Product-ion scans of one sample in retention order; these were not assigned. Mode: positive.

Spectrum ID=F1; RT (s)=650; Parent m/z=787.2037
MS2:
{764.5399, 100}
{764.2042, 65}
{764.8764, 62}
{765.2118, 31}
{765.5404, 14}
{226.9562, 9}
{765.8790, 5}

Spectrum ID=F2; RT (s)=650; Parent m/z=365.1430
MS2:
{365.1432, 100}
{90.9782, 73}
{158.9677, 63}
{226.9562, 17}
{243.1058, 3}

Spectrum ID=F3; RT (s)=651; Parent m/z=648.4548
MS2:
{337.1114, 100}
{648.4547, 72}
{628.7729, 58}
{629.1065, 55}
{629.4406, 24}
{338.1129, 13}
{629.7728, 12}
{226.9571, 5}

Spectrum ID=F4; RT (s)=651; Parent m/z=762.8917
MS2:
{226.9564, 100}
{216.9279, 41}
{467.3178, 19}
{496.3398, 19}
{362.9338, 19}
{679.4689, 19}
{352.9037, 18}
{744.8551, 18}
{745.1855, 17}
{525.3603, 17}

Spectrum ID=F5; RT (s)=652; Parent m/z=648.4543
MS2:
{648.4547, 100}
{337.1111, 68}
{628.7743, 34}
{629.1081, 28}
{629.4409, 14}
{338.1150, 11}
{629.7761, 5}
{226.9579, 4}

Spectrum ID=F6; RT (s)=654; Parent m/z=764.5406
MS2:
{764.5412, 100}
{226.9558, 2}
{496.8380, 1}
{438.2996, 1}
{525.3551, 1}
{496.3409, 1}
{409.2734, 1}
{467.3166, 1}
{438.7949, 1}
{745.1912, 1}

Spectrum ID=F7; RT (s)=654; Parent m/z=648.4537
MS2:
{648.4539, 100}
{337.1109, 25}
{629.1069, 5}
{628.7720, 5}
{338.1157, 3}
{629.4406, 2}
{226.9552, 1}

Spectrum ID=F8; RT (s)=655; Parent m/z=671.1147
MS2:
{648.4530, 100}
{648.1194, 88}
{648.7903, 71}
{649.1239, 32}
{265.9692, 18}
{226.9552, 16}
{649.4567, 11}
{158.9671, 7}
{647.7801, 5}
{129.9891, 5}

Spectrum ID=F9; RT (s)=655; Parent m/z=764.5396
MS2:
{764.5394, 100}
{226.9550, 2}
{438.2915, 1}
{467.3180, 1}
{409.2723, 1}
{525.3594, 1}
{496.8411, 1}
{496.3391, 1}
{447.2991, 1}
{737.5150, 1}

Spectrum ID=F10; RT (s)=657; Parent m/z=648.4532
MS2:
{648.4529, 100}
{337.1100, 10}
{338.1147, 1}
{226.9545, 1}
{629.1086, 1}
{389.2574, 1}
{628.7693, 1}
{467.3154, 1}

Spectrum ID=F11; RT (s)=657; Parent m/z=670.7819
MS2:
{648.4513, 100}
{648.1182, 82}
{648.7871, 65}
{649.1232, 27}
{649.4581, 10}
{265.9645, 9}
{226.9560, 8}
{647.7784, 4}

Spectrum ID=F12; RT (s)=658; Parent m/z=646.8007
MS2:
{337.1094, 100}
{447.3003, 14}
{438.2910, 10}
{409.2763, 9}
{621.4265, 9}
{338.1128, 9}
{505.3441, 8}
{563.3827, 7}
{467.3138, 7}
{643.2133, 6}

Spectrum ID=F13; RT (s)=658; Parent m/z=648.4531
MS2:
{648.4531, 100}
{337.1106, 7}
{338.1152, 1}

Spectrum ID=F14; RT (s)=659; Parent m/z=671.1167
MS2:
{648.4537, 100}
{648.1188, 85}
{648.7889, 70}
{649.1216, 31}
{649.4562, 13}
{265.9679, 4}
{226.9564, 4}
{649.7920, 4}

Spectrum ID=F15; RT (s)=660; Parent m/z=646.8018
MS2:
{337.1106, 100}
{409.2741, 13}
{505.3439, 12}
{438.2975, 12}
{621.4321, 11}
{447.2993, 11}
{467.3139, 11}
{563.3840, 10}
{380.2585, 9}
{338.1135, 9}

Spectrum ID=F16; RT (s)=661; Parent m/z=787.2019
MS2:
{764.5403, 100}
{764.2049, 87}
{764.8737, 66}
{765.2073, 30}
{765.5433, 16}
{226.9556, 8}
{783.8780, 7}
{785.5651, 6}
{783.5455, 5}
{784.2198, 4}

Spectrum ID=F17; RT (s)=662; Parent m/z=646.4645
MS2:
{337.1109, 100}
{505.3431, 22}
{389.2570, 19}
{409.2736, 17}
{438.2964, 17}
{447.2979, 17}
{226.9549, 16}
{621.4263, 16}
{467.3130, 13}
{496.3420, 12}

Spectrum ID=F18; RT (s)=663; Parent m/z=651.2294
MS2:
{648.4520, 100}
{648.1178, 87}
{648.7866, 66}
{649.1210, 29}
{649.4554, 11}
{337.1096, 5}

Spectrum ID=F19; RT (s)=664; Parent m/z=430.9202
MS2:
{158.9664, 100}
{90.9781, 77}
{226.9544, 48}
{429.3277, 17}
{161.0212, 5}
{365.1444, 4}
{159.9705, 4}

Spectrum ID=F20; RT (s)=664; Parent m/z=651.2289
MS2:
{648.4521, 100}
{648.1174, 88}
{648.7863, 65}
{649.1208, 31}
{649.4547, 11}
{337.1098, 5}

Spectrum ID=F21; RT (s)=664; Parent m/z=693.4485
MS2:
{648.4529, 100}
{648.1160, 81}
{648.7861, 75}
{226.9550, 71}
{691.4738, 59}
{691.8111, 51}
{216.9266, 33}
{649.1193, 23}
{158.9672, 23}
{667.4663, 16}

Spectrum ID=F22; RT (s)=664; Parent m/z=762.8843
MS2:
{226.9571, 100}
{438.2980, 37}
{352.9022, 34}
{409.2733, 32}
{216.9269, 31}
{467.3115, 28}
{496.3362, 24}
{525.3595, 23}
{496.8422, 20}
{158.9657, 19}

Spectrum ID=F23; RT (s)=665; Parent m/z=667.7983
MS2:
{648.1169, 100}
{648.4526, 88}
{648.7872, 47}
{667.8016, 31}
{649.1204, 22}
{226.9567, 9}
{649.4514, 6}
{158.9648, 5}

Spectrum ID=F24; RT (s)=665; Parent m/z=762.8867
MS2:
{226.9545, 100}
{216.9259, 49}
{496.3375, 30}
{525.3576, 24}
{467.3091, 23}
{352.9072, 23}
{380.2530, 22}
{438.2970, 20}
{583.3935, 19}
{158.9650, 18}

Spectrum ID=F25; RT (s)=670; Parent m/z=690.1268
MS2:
{667.8017, 100}
{667.4658, 85}
{668.1317, 77}
{226.9552, 40}
{668.4697, 30}
{648.1161, 11}
{158.9659, 11}
{216.9257, 11}
{668.8032, 7}
{666.7960, 7}

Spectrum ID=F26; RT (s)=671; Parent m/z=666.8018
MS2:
{666.7938, 100}
{648.1158, 73}
{648.4492, 68}
{648.7856, 49}
{663.4749, 41}
{226.9565, 40}
{309.2838, 20}
{311.2977, 18}
{664.4804, 16}
{158.9647, 12}

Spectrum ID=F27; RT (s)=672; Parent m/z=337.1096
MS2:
{337.1096, 100}
{335.1866, 11}
{132.9885, 3}
{335.2274, 2}

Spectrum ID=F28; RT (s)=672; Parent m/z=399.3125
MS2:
{399.3135, 100}
{129.9895, 13}
{379.3159, 3}
{90.9770, 2}

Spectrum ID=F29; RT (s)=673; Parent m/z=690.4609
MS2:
{667.7981, 100}
{667.4647, 97}
{668.1340, 72}
{668.4688, 30}
{226.9538, 15}
{668.8005, 12}
{216.9258, 9}
{667.7325, 6}
{669.1368, 5}
{158.9688, 5}

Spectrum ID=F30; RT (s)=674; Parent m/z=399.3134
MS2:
{399.3130, 100}
{129.9885, 10}
{90.9780, 4}
{396.4652, 3}
{158.9661, 3}
{397.2968, 3}

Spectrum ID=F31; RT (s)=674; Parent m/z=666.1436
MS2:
{663.4763, 100}
{226.9554, 83}
{664.4775, 41}
{311.3004, 33}
{664.6352, 27}
{158.9672, 24}
{621.4276, 23}
{467.3142, 19}
{496.3341, 18}
{331.2124, 18}

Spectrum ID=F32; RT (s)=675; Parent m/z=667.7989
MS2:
{667.7982, 100}
{226.9553, 1}

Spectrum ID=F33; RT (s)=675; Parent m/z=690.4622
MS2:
{667.7993, 100}
{667.4636, 93}
{668.1332, 68}
{668.4666, 33}
{668.8034, 16}
{226.9544, 12}
{216.9255, 7}
{669.1412, 4}

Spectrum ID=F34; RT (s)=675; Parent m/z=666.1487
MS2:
{663.4680, 100}
{226.9561, 82}
{664.4730, 61}
{309.2832, 41}
{311.2994, 40}
{496.3389, 36}
{438.2971, 35}
{409.2786, 33}
{505.3422, 31}
{265.9631, 28}

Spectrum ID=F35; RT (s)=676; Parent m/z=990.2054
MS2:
{990.2013, 100}
{226.9554, 7}
{362.9324, 2}
{430.9191, 2}
{988.6880, 2}
{158.9656, 2}
{447.9090, 1}
{265.9659, 1}
{243.9461, 1}
{515.8943, 1}

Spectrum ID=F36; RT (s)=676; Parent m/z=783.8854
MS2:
{783.8864, 100}
{764.5375, 72}
{764.2024, 52}
{764.8741, 41}
{765.2056, 24}
{226.9560, 8}
{765.5362, 5}
{265.9662, 3}
{158.9654, 3}
{765.8602, 3}

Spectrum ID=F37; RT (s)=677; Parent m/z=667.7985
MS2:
{667.7985, 100}
{226.9549, 1}

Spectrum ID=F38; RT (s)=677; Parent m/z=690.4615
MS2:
{667.7991, 100}
{667.4642, 90}
{668.1331, 62}
{668.4664, 34}
{668.7999, 12}
{226.9548, 7}

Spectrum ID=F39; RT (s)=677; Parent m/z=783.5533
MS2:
{783.5513, 100}
{764.5361, 56}
{764.2026, 56}
{764.8701, 38}
{765.2056, 20}
{226.9546, 12}
{765.5388, 7}
{158.9674, 5}
{781.5370, 3}
{667.4506, 3}

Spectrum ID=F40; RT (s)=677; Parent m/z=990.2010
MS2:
{990.2008, 100}
{226.9535, 5}
{447.9062, 2}
{430.9200, 2}
{265.9592, 1}
{158.9659, 1}
{624.8257, 1}
{988.6823, 1}
{256.9662, 1}
{679.4662, 1}

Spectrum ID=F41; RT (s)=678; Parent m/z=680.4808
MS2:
{365.1410, 100}
{337.1086, 43}
{366.1439, 17}
{447.2997, 10}
{563.3855, 9}
{505.3408, 7}
{389.2587, 7}
{680.4755, 7}
{117.0923, 7}
{226.9542, 7}

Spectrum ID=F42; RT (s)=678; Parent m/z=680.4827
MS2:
{365.1398, 100}
{337.1087, 45}
{366.1455, 20}
{621.4213, 10}
{338.1116, 9}
{505.3414, 8}
{563.3839, 8}
{409.2744, 8}
{389.2572, 8}
{447.2981, 7}

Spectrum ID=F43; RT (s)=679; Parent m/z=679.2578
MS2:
{365.1407, 100}
{337.1091, 50}
{366.1471, 18}
{447.2995, 15}
{226.9544, 12}
{677.1312, 12}
{505.3407, 11}
{389.2549, 11}
{563.3825, 10}
{338.1125, 9}

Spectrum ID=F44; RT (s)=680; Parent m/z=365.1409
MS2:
{365.1397, 100}
{90.9775, 94}
{158.9660, 47}
{226.9556, 16}
{243.1022, 4}

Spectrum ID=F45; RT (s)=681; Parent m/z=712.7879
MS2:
{667.7966, 100}
{667.4670, 79}
{668.1329, 55}
{710.8189, 30}
{711.1558, 27}
{668.4612, 26}
{709.7486, 16}
{686.8041, 13}
{226.9553, 12}
{158.9670, 11}

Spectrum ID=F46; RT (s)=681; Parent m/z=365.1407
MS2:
{90.9774, 100}
{365.1405, 98}
{158.9654, 55}
{226.9552, 28}
{243.1044, 6}
{105.0329, 5}

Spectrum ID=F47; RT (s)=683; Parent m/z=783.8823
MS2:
{783.8827, 100}
{764.2028, 10}
{764.5342, 9}
{764.8701, 7}
{226.9544, 5}
{765.2067, 3}
{265.9651, 3}
{765.5418, 1}
{197.9794, 1}
{304.9778, 1}

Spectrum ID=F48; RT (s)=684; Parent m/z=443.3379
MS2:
{443.3386, 100}
{389.1805, 6}
{129.9872, 6}
{315.0985, 5}
{441.2905, 4}
{179.0724, 3}

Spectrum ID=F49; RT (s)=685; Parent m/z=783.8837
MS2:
{783.8834, 100}
{764.5354, 6}
{764.2018, 6}
{764.8712, 4}
{226.9539, 3}
{765.2070, 2}
{265.9667, 1}
{158.9668, 1}
{780.5289, 1}
{765.5308, 1}

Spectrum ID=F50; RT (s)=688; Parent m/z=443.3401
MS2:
{443.3390, 100}
{441.3310, 5}
{259.0354, 5}
{90.9789, 4}
{129.9895, 3}

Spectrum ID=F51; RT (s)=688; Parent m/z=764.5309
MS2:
{764.5353, 100}
{226.9558, 24}
{158.9657, 5}
{216.9236, 5}
{218.9221, 4}
{362.9337, 3}
{354.8984, 3}
{90.9797, 2}
{352.9007, 2}
{217.0876, 2}

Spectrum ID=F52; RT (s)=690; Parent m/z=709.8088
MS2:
{687.1447, 100}
{686.8087, 95}
{687.4798, 70}
{687.8133, 38}
{365.1392, 35}
{707.4947, 20}
{688.1495, 14}
{366.1442, 9}
{226.9526, 9}
{686.1458, 7}

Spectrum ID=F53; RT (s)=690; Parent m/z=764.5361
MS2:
{764.5370, 100}
{226.9549, 29}
{158.9663, 9}
{216.9247, 5}
{218.9226, 5}
{90.9791, 4}
{265.9677, 3}
{362.9232, 3}
{294.9384, 3}
{352.9033, 2}

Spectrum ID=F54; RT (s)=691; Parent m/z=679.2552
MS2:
{365.1406, 100}
{337.1096, 50}
{677.1293, 29}
{366.1419, 26}
{676.7933, 24}
{677.4665, 20}
{226.9546, 12}
{338.1109, 9}
{158.9655, 6}
{447.2959, 5}

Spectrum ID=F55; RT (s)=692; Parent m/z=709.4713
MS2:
{687.1437, 100}
{686.8098, 85}
{687.4775, 73}
{687.8138, 34}
{365.1396, 21}
{688.1448, 12}
{707.4948, 10}
{688.4785, 5}
{226.9540, 4}

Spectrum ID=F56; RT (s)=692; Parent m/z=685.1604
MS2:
{667.4613, 100}
{409.2688, 63}
{226.9549, 53}
{667.8033, 49}
{683.4277, 49}
{679.4625, 36}
{554.3744, 36}
{496.3360, 35}
{563.3743, 30}
{467.3133, 28}

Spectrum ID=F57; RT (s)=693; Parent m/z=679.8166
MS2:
{365.1391, 100}
{337.1077, 43}
{366.1399, 29}
{677.1287, 11}
{677.4581, 9}
{338.1082, 9}
{158.9651, 8}
{505.3340, 6}
{676.7960, 6}
{409.2689, 5}

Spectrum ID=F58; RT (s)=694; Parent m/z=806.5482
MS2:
{783.8798, 100}
{783.5480, 83}
{784.2158, 70}
{784.5518, 46}
{226.9537, 22}
{784.8832, 16}
{265.9660, 12}
{158.9667, 8}
{785.2144, 7}

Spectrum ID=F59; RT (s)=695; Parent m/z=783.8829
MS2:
{783.8818, 100}
{226.9552, 2}
{438.2896, 1}
{525.8575, 1}
{764.8599, 1}
{764.5365, 1}
{467.3162, 1}
{265.9654, 1}

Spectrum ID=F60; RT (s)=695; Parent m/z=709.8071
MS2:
{687.1438, 100}
{686.8099, 90}
{687.4796, 73}
{687.8116, 36}
{365.1380, 14}
{688.1490, 13}
{707.4950, 6}

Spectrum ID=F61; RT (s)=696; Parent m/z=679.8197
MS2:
{365.1391, 100}
{337.1076, 46}
{366.1444, 24}
{226.9553, 13}
{438.2941, 11}
{158.9665, 9}
{496.3353, 9}
{467.3139, 8}
{409.2734, 8}
{338.1136, 7}

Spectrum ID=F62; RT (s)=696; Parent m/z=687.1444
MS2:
{687.1437, 100}
{686.8090, 92}
{687.4780, 70}
{686.4772, 1}
{687.3395, 1}
{687.2929, 1}
{687.6094, 1}

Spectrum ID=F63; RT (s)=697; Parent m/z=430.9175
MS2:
{158.9660, 100}
{90.9771, 63}
{226.9535, 58}
{429.3230, 7}

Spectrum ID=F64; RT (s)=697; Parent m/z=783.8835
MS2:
{783.8820, 100}
{226.9543, 2}
{496.3334, 1}
{409.2698, 1}
{467.3111, 1}
{583.3939, 1}
{525.3566, 1}
{467.8098, 1}

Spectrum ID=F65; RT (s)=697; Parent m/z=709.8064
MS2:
{687.1444, 100}
{686.8100, 86}
{687.4786, 63}
{687.8135, 33}
{365.1391, 11}
{688.1445, 9}
{707.4979, 4}

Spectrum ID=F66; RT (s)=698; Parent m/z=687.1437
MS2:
{687.1437, 100}
{686.8094, 90}
{687.4781, 68}
{686.4586, 1}
{687.3083, 1}
{686.9797, 1}
{687.2680, 1}

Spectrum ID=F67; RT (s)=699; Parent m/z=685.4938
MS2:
{447.3004, 100}
{226.9534, 93}
{438.2931, 92}
{467.3157, 89}
{563.3824, 88}
{505.3397, 68}
{380.2520, 66}
{496.3382, 66}
{679.4664, 58}
{409.2726, 56}

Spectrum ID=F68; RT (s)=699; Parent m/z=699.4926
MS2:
{226.9539, 100}
{158.9663, 27}
{696.4770, 16}
{679.4625, 12}
{389.2572, 11}
{696.1365, 10}
{362.9294, 10}
{505.3406, 9}
{447.2950, 9}
{621.4221, 9}

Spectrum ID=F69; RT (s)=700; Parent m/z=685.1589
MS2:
{679.4589, 100}
{621.4192, 71}
{380.2486, 70}
{467.3151, 69}
{226.9509, 68}
{438.2932, 62}
{563.3760, 60}
{409.7738, 56}
{447.2959, 56}
{496.3297, 55}

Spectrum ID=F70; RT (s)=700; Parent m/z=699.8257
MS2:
{226.9541, 100}
{158.9656, 19}
{696.4758, 13}
{696.8093, 12}
{362.9306, 12}
{679.4573, 11}
{696.1463, 11}
{447.2971, 10}
{430.9165, 7}
{505.3375, 6}

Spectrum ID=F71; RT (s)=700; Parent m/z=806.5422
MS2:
{783.8811, 100}
{783.5469, 80}
{784.2159, 58}
{784.5482, 34}
{226.9535, 16}
{784.8834, 15}
{265.9638, 9}
{803.2281, 9}
{802.8972, 8}
{785.2215, 5}

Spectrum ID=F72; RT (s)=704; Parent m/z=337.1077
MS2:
{337.1075, 100}
{335.1852, 14}

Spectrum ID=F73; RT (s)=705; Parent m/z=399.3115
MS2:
{399.3114, 100}
{129.9894, 12}
{337.1158, 3}
{158.9664, 3}
{85.9992, 3}
{397.3271, 3}
{379.3144, 2}
{90.9783, 2}

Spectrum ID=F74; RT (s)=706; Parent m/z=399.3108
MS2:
{399.3110, 100}
{129.9893, 12}
{158.9650, 3}
{397.2977, 2}
{337.1045, 2}

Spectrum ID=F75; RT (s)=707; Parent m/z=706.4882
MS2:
{706.4892, 100}
{687.1425, 69}
{686.8062, 67}
{687.4759, 39}
{226.9540, 36}
{365.1382, 14}
{687.8109, 12}
{158.9645, 10}
{362.9277, 4}
{688.1506, 4}

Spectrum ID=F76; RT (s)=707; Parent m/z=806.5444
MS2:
{783.8792, 100}
{783.5469, 73}
{784.2144, 70}
{784.5483, 39}
{226.9536, 18}
{803.2234, 15}
{784.8841, 15}
{802.8927, 13}
{803.5623, 10}
{265.9662, 9}

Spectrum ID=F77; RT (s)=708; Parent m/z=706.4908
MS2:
{706.4893, 100}
{686.8065, 40}
{687.1417, 36}
{226.9540, 30}
{687.4765, 24}
{365.1375, 12}
{687.8106, 10}
{158.9651, 7}
{688.1412, 5}
{366.1465, 3}

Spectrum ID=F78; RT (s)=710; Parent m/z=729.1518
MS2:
{706.4868, 100}
{706.8233, 82}
{706.1564, 77}
{707.1547, 33}
{226.9548, 15}
{707.4810, 13}
{686.8056, 13}
{687.1452, 12}
{687.4780, 11}
{158.9636, 8}

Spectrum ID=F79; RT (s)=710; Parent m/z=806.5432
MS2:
{783.8792, 100}
{783.5444, 80}
{784.2157, 64}
{784.5474, 33}
{803.2308, 25}
{803.5620, 24}
{226.9533, 20}
{784.8816, 16}
{802.8904, 14}
{265.9668, 11}

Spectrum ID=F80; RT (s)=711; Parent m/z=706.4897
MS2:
{706.4893, 100}
{226.9534, 12}
{686.8069, 8}
{687.1407, 5}
{365.1371, 4}
{158.9658, 4}
{687.4752, 3}
{90.9764, 1}
{687.8118, 1}
{362.9299, 1}

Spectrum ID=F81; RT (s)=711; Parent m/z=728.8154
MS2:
{706.4874, 100}
{706.1560, 70}
{706.8240, 61}
{707.1596, 30}
{707.4917, 9}
{686.8026, 6}
{687.1404, 6}
{226.9547, 5}

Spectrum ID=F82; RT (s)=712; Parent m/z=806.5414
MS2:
{783.8779, 100}
{783.5453, 83}
{784.2133, 64}
{784.5475, 38}
{803.2278, 36}
{803.5602, 26}
{226.9540, 26}
{802.8935, 25}
{784.8823, 15}
{265.9648, 13}

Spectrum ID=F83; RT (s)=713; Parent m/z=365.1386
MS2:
{365.1383, 100}
{90.9771, 76}
{158.9650, 58}
{226.9515, 14}
{363.2012, 4}

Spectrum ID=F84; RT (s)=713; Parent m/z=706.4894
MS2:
{706.4889, 100}
{226.9538, 8}
{365.1400, 3}
{687.1401, 2}
{158.9653, 2}
{687.4753, 2}
{686.8096, 2}
{90.9754, 1}
{366.1417, 1}

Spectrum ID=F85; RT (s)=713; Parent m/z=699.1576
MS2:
{226.9529, 100}
{158.9656, 26}
{362.9304, 15}
{438.2921, 9}
{90.9780, 8}
{409.2717, 6}
{696.1389, 5}
{696.4767, 5}
{294.9395, 5}

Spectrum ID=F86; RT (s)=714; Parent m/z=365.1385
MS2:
{365.1383, 100}
{90.9770, 89}
{158.9657, 48}
{226.9528, 24}

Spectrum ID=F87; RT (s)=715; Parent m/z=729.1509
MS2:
{706.4893, 100}
{706.1551, 94}
{706.8237, 64}
{707.1590, 36}
{707.4913, 14}

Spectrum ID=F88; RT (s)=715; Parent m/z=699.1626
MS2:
{226.9523, 100}
{158.9652, 23}
{362.9291, 12}
{90.9772, 8}
{430.9120, 7}
{496.3351, 7}
{409.2683, 5}
{389.2547, 5}
{227.9562, 4}
{438.2953, 4}

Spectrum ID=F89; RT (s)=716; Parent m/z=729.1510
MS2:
{706.4883, 100}
{706.1541, 92}
{706.8227, 71}
{707.1572, 33}
{707.4922, 16}
{226.9535, 5}
{707.8215, 5}

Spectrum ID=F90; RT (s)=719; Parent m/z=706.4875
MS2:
{706.4880, 100}
{226.9528, 4}
{365.1393, 1}
{158.9662, 1}

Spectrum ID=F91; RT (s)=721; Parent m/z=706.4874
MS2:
{706.4876, 100}
{226.9526, 4}
{158.9650, 1}
{365.1370, 1}

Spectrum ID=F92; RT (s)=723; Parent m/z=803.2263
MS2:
{803.2244, 100}
{783.8785, 31}
{783.5451, 29}
{784.2151, 19}
{226.9505, 14}
{784.5484, 9}
{265.9649, 6}
{362.9279, 4}
{158.9652, 4}
{801.6989, 4}

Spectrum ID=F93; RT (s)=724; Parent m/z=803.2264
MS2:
{803.2240, 100}
{783.8779, 25}
{226.9528, 18}
{784.2130, 17}
{783.5429, 17}
{784.5452, 9}
{158.9654, 4}
{216.9249, 3}
{256.9633, 3}
{362.9276, 2}

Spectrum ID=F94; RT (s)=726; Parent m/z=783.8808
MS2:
{783.8773, 100}
{226.9522, 8}
{158.9654, 5}
{706.1632, 2}
{782.2950, 2}
{420.8590, 2}
{362.9291, 2}
{398.8716, 2}
{707.1541, 2}
{534.8511, 2}

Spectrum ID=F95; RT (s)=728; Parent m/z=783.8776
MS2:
{783.8760, 100}
{226.9521, 24}
{243.9433, 8}
{398.8726, 7}
{466.8623, 6}
{158.9650, 6}
{90.9760, 4}
{420.8574, 4}
{379.9201, 3}
{706.5129, 3}

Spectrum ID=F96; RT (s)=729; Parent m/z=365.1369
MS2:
{90.9773, 100}
{158.9656, 58}
{365.1367, 34}
{226.9534, 24}

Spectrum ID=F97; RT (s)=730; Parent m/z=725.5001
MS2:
{706.4865, 100}
{706.1558, 72}
{706.8228, 64}
{226.9533, 30}
{707.1555, 27}
{725.4962, 23}
{158.9650, 20}
{90.9768, 10}
{320.8670, 9}
{707.4935, 7}

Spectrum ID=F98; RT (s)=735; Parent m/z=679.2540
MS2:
{365.1370, 100}
{337.1059, 44}
{366.1416, 25}
{338.1084, 17}
{300.9169, 7}
{350.8986, 6}
{90.9761, 4}

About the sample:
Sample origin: Homo sapiens
Acquired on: impact
Material: Urine
Method: C18 RP-UHPLC, positive mode, Bruker Maxis Impact
Title: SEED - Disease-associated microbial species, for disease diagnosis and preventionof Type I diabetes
